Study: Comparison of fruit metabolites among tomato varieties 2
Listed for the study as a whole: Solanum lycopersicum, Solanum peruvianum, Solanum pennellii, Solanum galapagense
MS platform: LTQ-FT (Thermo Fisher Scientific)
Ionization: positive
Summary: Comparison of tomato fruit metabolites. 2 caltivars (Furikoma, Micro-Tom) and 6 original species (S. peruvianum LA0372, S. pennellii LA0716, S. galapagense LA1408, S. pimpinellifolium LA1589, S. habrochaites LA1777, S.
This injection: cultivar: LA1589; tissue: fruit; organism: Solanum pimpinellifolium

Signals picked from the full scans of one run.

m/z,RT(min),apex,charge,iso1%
811.439,1.39,1.2e4,-,-
625.280,1.39,1.0e4,-,-
1125.696,1.39,1.0e4,-,-
269.948,1.42,1.8e4,-,-
312.999,1.42,1.6e4,-,-
380.034,1.42,1.4e4,-,-
378.031,1.42,1.1e4,-,-
553.934,1.42,9.3e3,-,-
609.242,1.42,9.1e3,-,-
810.847,1.42,6.2e3,-,-
309.987,1.42,4.2e3,-,-
1217.570,1.45,3.3e4,-,-
1115.062,1.45,1.7e4,-,-
819.918,1.45,6.3e3,-,-
810.467,1.45,5.6e3,-,-
540.938,1.45,5.2e3,-,-
810.936,1.47,2.6e4,-,-
1361.273,1.47,8.1e3,2,121
1140.663,1.50,1.0e4,-,-
1123.641,1.50,5.9e3,-,-
309.005,1.53,4.5e4,-,-
821.913,1.53,8.7e3,-,-
553.587,1.53,7.7e3,-,-
267.948,1.53,7.3e3,-,-
579.271,1.53,6.5e3,-,-
811.453,1.53,6.1e3,-,-
1217.509,1.53,5.1e3,-,-
610.243,1.53,4.3e3,-,-
310.998,1.64,7.3e3,-,-
235.179,1.66,2.9e4,-,-
1102.664,1.66,8.8e3,-,-
1360.770,1.69,8.3e3,-,-
609.071,1.69,4.6e3,-,-
309.005,1.72,4.5e4,-,-
609.241,1.77,9.6e3,-,-
378.031,1.77,8.4e3,-,-
376.034,1.77,8.2e3,-,-
641.272,1.80,6.8e3,-,-
810.435,1.83,3.1e4,1,34
1115.567,1.83,1.2e4,-,-
379.039,1.83,9.9e3,-,-
377.042,1.83,6.8e3,-,-
818.394,1.83,5.8e3,-,-
280.006,1.83,4.9e3,-,-
811.385,1.85,1.3e4,-,-
1361.276,1.85,9.9e3,1,84
553.253,1.85,7.9e3,-,-
1361.266,1.88,1.0e4,1,83
309.986,1.91,3.3e3,-,-
267.952,1.93,4.6e4,-,-
376.040,1.96,5.6e4,-,-
1218.516,1.96,3.8e3,-,-
378.039,1.99,4.6e4,-,-
415.201,1.99,9.8e3,-,-
1139.674,1.99,9.7e3,-,-
570.314,2.02,7.4e3,-,-
1361.788,2.04,7.5e3,-,-
236.184,2.07,3.5e4,-,-
810.971,2.07,3.9e3,-,-
611.278,2.10,1.2e4,-,-
810.937,2.15,2.6e4,-,-
380.033,2.15,1.7e4,-,-
1140.657,2.15,1.2e4,-,-
377.042,2.15,9.1e3,-,-
1123.634,2.15,5.9e3,-,-
267.954,2.15,5.8e3,-,-
570.327,2.18,2.6e4,-,-
579.272,2.18,1.2e4,-,-
1080.559,2.18,8.9e3,3,116
309.005,2.20,7.2e4,-,-
265.954,2.20,7.0e4,-,-
267.951,2.20,7.0e4,-,-
553.264,2.20,4.8e4,-,-
540.948,2.20,2.2e4,-,-
1115.071,2.20,1.9e4,-,-
313.993,2.20,1.6e4,-,-
607.267,2.20,1.5e4,-,-
1361.768,2.20,7.9e3,-,-
570.316,2.20,5.2e3,-,-
1219.571,2.23,1.0e4,-,-
821.411,2.23,9.2e3,-,-
612.292,2.23,8.7e3,-,-
376.034,2.23,8.3e3,-,-
541.283,2.26,8.0e3,-,-
265.951,2.29,5.6e3,-,-
309.000,2.34,6.0e3,-,-
611.367,2.34,3.5e3,-,-
810.377,2.37,1.7e4,-,-
1361.263,2.37,7.6e3,-,-
376.035,2.40,6.9e3,-,-
553.936,2.42,9.8e3,-,-
1114.565,2.42,8.8e3,-,-
236.182,2.45,4.5e3,-,-
821.914,2.48,7.4e3,-,-
610.245,2.48,5.2e3,-,-
812.427,2.50,7.6e4,-,-
553.602,2.50,4.7e4,-,-
415.452,2.50,2.2e4,-,-
269.949,2.50,2.2e4,-,-
811.905,2.50,2.0e4,-,-
609.310,2.50,1.7e4,-,-
1119.740,2.50,1.5e4,-,-
625.282,2.50,1.4e4,-,-
235.183,2.50,1.3e4,-,-
612.292,2.50,8.6e3,-,-
810.465,2.50,7.6e3,-,-
818.901,2.50,5.4e3,-,-
376.040,2.53,6.2e4,-,-
810.447,2.53,2.4e4,2,92
311.002,2.59,4.7e4,-,-
236.184,2.61,3.5e4,-,-
1125.694,2.61,1.0e4,-,-
810.968,2.61,5.0e3,-,-
1218.564,2.67,1.6e4,-,-
1217.508,2.67,6.5e3,1,65
553.587,2.72,5.9e3,-,-
610.316,2.75,3.5e3,-,-
810.380,2.77,4.3e4,1,25
810.936,2.77,2.3e4,-,-
1115.558,2.77,1.2e4,-,-
554.264,2.77,5.8e3,-,-
378.031,2.80,6.4e3,-,-
1361.270,2.83,9.8e3,-,-
810.845,2.86,5.1e3,-,-
309.989,2.89,9.3e3,-,-
236.184,2.92,3.1e4,-,-
1080.898,2.92,6.5e3,-,-
265.951,2.92,4.2e3,-,-
1119.735,2.94,9.9e3,-,-
1115.574,2.97,7.8e3,-,-
553.266,3.00,5.8e4,3,55
267.952,3.00,5.8e4,-,-
570.331,3.00,3.5e4,-,-
540.615,3.00,3.1e4,-,-
415.201,3.00,2.5e4,-,-
380.034,3.00,2.1e4,-,-
415.450,3.00,1.9e4,-,-
811.905,3.00,1.6e4,-,-
810.946,3.00,1.5e4,-,-
610.263,3.00,1.2e4,-,-
834.416,3.00,1.1e4,-,-
810.467,3.00,6.8e3,-,-
609.318,3.00,5.6e3,-,-
154.998,3.00,4.4e3,-,-
609.669,3.00,3.3e3,-,-
309.000,3.02,5.0e3,-,-
1124.632,3.11,4.3e3,-,-
236.184,3.16,3.7e4,-,-
235.178,3.16,1.8e4,-,-
1217.508,3.16,7.6e3,-,-
309.995,3.19,4.9e4,-,-
1218.567,3.19,1.8e4,-,-
415.199,3.19,1.2e4,-,-
811.440,3.19,1.1e4,-,-
267.951,3.27,4.8e4,-,-
378.031,3.30,9.5e3,-,-
1361.765,3.30,8.9e3,-,-
1103.715,3.32,1.3e4,-,-
313.993,3.32,1.3e4,-,-
267.946,3.32,4.8e3,-,-
265.951,3.38,5.8e3,-,-
376.033,3.38,4.8e3,-,-
312.005,3.46,5.3e3,-,-
307.991,3.46,4.0e3,-,-
1140.663,3.49,1.2e4,-,-
611.278,3.49,1.1e4,-,-
553.587,3.49,4.7e3,-,-
376.040,3.51,5.4e4,-,-
269.949,3.51,2.0e4,-,-
818.897,3.51,1.0e4,-,-
843.459,3.51,6.8e3,-,-
236.184,3.54,4.0e4,-,-
1361.272,3.54,1.2e4,-,-
309.001,3.54,5.0e3,-,-
267.951,3.59,5.3e4,-,-
610.302,3.65,1.3e4,-,-
553.267,3.68,4.5e4,3,68
812.923,3.68,1.2e4,-,-
1103.721,3.68,1.1e4,-,-
394.319,3.68,6.8e3,-,-
311.007,3.68,4.0e3,-,-
309.005,3.71,5.4e4,-,-
810.883,3.71,3.7e4,1,14
380.034,3.71,1.8e4,-,-
609.241,3.71,1.1e4,1,38
810.466,3.71,4.0e3,-,-
829.876,3.76,4.2e3,-,-
810.381,3.80,4.7e4,-,-
1115.056,3.80,1.7e4,-,-
810.949,3.80,1.2e4,-,-
1080.891,3.80,8.4e3,-,-
415.199,3.85,1.2e4,-,-
1125.693,3.85,9.9e3,-,-
625.280,3.85,8.7e3,-,-
313.992,3.91,1.4e4,-,-
265.951,3.94,5.1e3,-,-
309.987,3.94,4.6e3,-,-
810.969,3.97,5.2e3,-,-
235.183,4.00,1.2e4,-,-
267.951,4.02,5.1e4,-,-
265.954,4.05,5.4e4,-,-
236.184,4.05,3.8e4,-,-
570.316,4.11,5.7e3,-,-
810.479,4.11,4.0e3,-,-
235.179,4.14,2.9e4,-,-
843.461,4.14,8.2e3,-,-
1495.786,4.14,8.0e3,-,-
541.283,4.14,8.0e3,-,-
612.292,4.17,1.1e4,-,-
811.453,4.17,4.6e3,-,-
611.278,4.20,1.0e4,-,-
610.245,4.20,3.9e3,-,-
311.002,4.34,5.2e4,-,-
309.004,4.34,4.4e4,-,-
309.988,4.34,5.3e3,-,-
829.896,4.43,2.3e4,-,-
610.263,4.45,1.3e4,-,-
834.415,4.48,1.3e4,-,-
812.923,4.48,6.7e3,-,-
810.848,4.48,5.9e3,-,-
265.954,4.51,6.1e4,-,-
376.034,4.51,8.9e3,-,-
553.267,4.54,3.4e4,-,-
553.252,4.54,9.1e3,-,-
610.314,4.54,4.2e3,-,-
308.998,4.54,4.2e3,-,-
810.884,4.57,4.3e4,-,-
1218.562,4.57,1.9e4,1,50
380.033,4.57,1.7e4,-,-
553.929,4.57,1.6e4,-,-
415.450,4.57,8.4e3,-,-
1102.663,4.57,6.4e3,-,-
609.242,4.60,1.1e4,-,-
570.316,4.60,5.2e3,-,-
1103.721,4.71,8.7e3,-,-
821.913,4.80,8.1e3,-,-
611.268,4.80,6.2e3,-,-
376.039,4.83,5.8e4,1,15
810.380,4.83,5.0e4,2,92
553.929,4.83,1.4e4,-,-
1140.663,4.83,1.2e4,-,-
1123.641,4.83,8.7e3,-,-
1361.764,4.83,8.5e3,-,-
609.044,4.83,5.0e3,-,-
571.330,4.97,7.3e3,-,-
1114.565,5.09,1.5e4,-,-
609.241,5.09,9.5e3,-,-
311.992,5.12,1.6e4,-,-
570.315,5.12,5.0e3,-,-
821.412,5.15,9.6e3,-,-
1360.777,5.15,9.3e3,-,-
818.392,5.15,5.0e3,-,-
236.181,5.15,4.4e3,-,-
265.954,5.18,6.4e4,1,15
812.425,5.18,2.9e4,-,-
819.421,5.18,2.2e4,-,-
540.614,5.18,2.1e4,3,76
834.916,5.18,1.5e4,-,-
1103.711,5.18,1.5e4,-,-
1102.665,5.18,8.8e3,-,-
1125.692,5.18,8.1e3,-,-
308.977,5.18,5.2e3,-,-
811.455,5.18,4.2e3,-,-
609.292,5.21,7.5e4,-,-
570.328,5.21,3.2e4,2,67
269.948,5.21,1.8e4,-,-
1115.064,5.21,1.8e4,2,69
313.993,5.21,1.6e4,-,-
810.950,5.21,1.5e4,-,-
1361.764,5.21,9.9e3,-,-
625.279,5.21,8.9e3,-,-
378.031,5.21,8.5e3,-,-
553.922,5.21,7.6e3,-,-
1119.738,5.27,1.1e4,-,-
415.449,5.30,1.7e4,-,-
376.040,5.33,5.6e4,-,-
553.936,5.33,9.4e3,-,-
1218.574,5.39,1.7e4,-,-
415.199,5.42,1.3e4,-,-
611.278,5.42,1.2e4,-,-
810.346,5.42,9.7e3,-,-
267.951,5.45,5.1e4,-,-
610.244,5.45,4.1e3,-,-
1080.561,5.51,6.3e3,-,-
1219.567,5.54,1.2e4,-,-
843.459,5.54,1.2e4,-,-
265.954,5.57,6.1e4,-,-
1361.768,5.57,1.2e4,-,-
811.886,5.57,7.9e3,-,-
307.991,5.57,5.5e3,-,-
811.451,5.57,5.0e3,-,-
810.380,5.60,5.4e4,-,-
1139.658,5.60,2.0e4,-,-
553.252,5.60,6.7e3,-,-
1217.507,5.60,4.1e3,-,-
267.952,5.63,4.8e4,-,-
265.954,5.63,3.9e4,-,-
811.905,5.66,9.5e3,-,-
308.007,5.69,8.2e3,-,-
819.425,5.72,1.4e4,-,-
1103.722,5.72,1.2e4,-,-
610.262,5.72,1.1e4,-,-
834.422,5.72,8.5e3,-,-
310.006,5.72,3.7e3,-,-
415.200,5.75,1.2e4,-,-
1119.746,5.75,6.6e3,-,-
821.921,5.75,6.0e3,-,-
553.267,5.81,2.8e4,-,-
265.954,5.86,6.1e4,-,-
311.001,5.86,5.8e4,-,-
810.380,5.86,5.1e4,1,34
612.291,5.86,1.4e4,-,-
625.280,5.86,9.2e3,-,-
611.274,5.86,9.0e3,-,-
1123.639,5.86,7.5e3,-,-
810.346,5.86,7.4e3,-,-
570.318,5.86,5.1e3,-,-
376.039,5.89,6.2e4,-,-
1101.700,5.89,5.9e4,-,-
267.952,5.89,4.9e4,-,-
235.179,5.89,2.9e4,-,-
1360.767,5.89,8.8e3,-,-
553.587,5.89,6.7e3,-,-
1115.075,5.92,1.2e4,2,80
1125.691,5.92,1.1e4,-,-
415.451,5.92,9.6e3,-,-
540.604,5.92,4.0e3,-,-
267.952,5.95,4.3e4,-,-
1218.582,5.98,1.4e4,-,-
834.416,5.98,1.0e4,-,-
579.271,5.98,7.2e3,-,-
313.000,6.01,1.2e4,-,-
829.895,6.04,1.8e4,2,76
1102.661,6.04,5.5e3,-,-
1217.509,6.04,4.5e3,-,-
309.987,6.04,3.5e3,-,-
553.252,6.07,5.5e3,-,-
553.932,6.10,1.5e4,-,-
810.450,6.13,2.1e4,-,-
610.303,6.13,2.1e4,-,-
376.036,6.17,7.2e4,-,-
1102.695,6.19,2.4e4,-,-
381.079,6.22,6.8e4,-,-
163.054,6.22,2.9e4,-,-
473.169,6.22,2.9e4,-,-
310.113,6.24,6.4e4,-,-
679.229,6.24,6.4e4,-,-
266.123,6.24,4.7e4,-,-
811.271,6.24,4.0e4,-,-
361.134,6.24,3.1e4,-,-
385.170,6.24,2.5e4,-,-
147.076,6.24,1.9e4,-,-
520.187,6.24,1.9e4,-,-
464.143,6.27,6.6e4,-,-
284.080,6.27,6.4e4,-,-
234.097,6.27,5.1e4,-,-
289.092,6.27,4.2e4,-,-
490.183,6.27,2.9e4,-,-
649.230,6.27,2.5e4,-,-
302.091,6.27,1.8e4,-,-
325.101,6.27,1.8e4,-,-
517.176,6.30,3.2e4,-,-
384.150,6.30,2.7e4,-,-
203.150,6.30,2.5e4,-,-
391.144,6.32,6.3e4,-,-
219.027,6.32,5.9e4,-,-
380.032,6.32,5.3e4,-,-
315.128,6.32,2.9e4,-,-
279.048,6.32,2.4e4,-,-
667.216,6.32,1.8e4,-,-
223.403,6.32,1.6e4,-,-
204.088,6.32,1.3e4,-,-
222.095,6.32,1.3e4,-,-
610.272,6.32,1.2e4,-,-
543.132,6.35,3.1e4,-,-
352.269,6.35,1.9e4,-,-
810.397,6.35,1.7e4,-,-
446.186,6.38,7.9e4,-,-
476.160,6.38,2.4e4,-,-
611.286,6.38,1.3e4,-,-
783.213,6.46,5.4e4,-,-
379.038,6.46,3.3e4,-,-
523.185,6.46,2.7e4,-,-
981.971,6.46,2.2e4,-,-
1174.401,6.48,6.2e4,-,-
364.269,6.48,4.9e4,-,-
1065.306,6.48,4.6e4,-,-
296.134,6.51,4.8e4,-,-
458.192,6.51,4.7e4,-,-
325.106,6.51,1.2e4,-,-
1106.874,6.54,5.1e4,-,-
1369.462,6.54,3.4e4,-,-
159.051,6.54,3.1e4,-,-
381.035,6.54,1.6e4,-,-
501.166,6.56,8.3e4,-,-
843.279,6.56,5.0e4,-,-
847.289,6.56,3.3e4,-,-
360.150,6.59,9.2e4,-,-
200.078,6.59,3.3e4,-,-
702.264,6.62,6.2e4,-,-
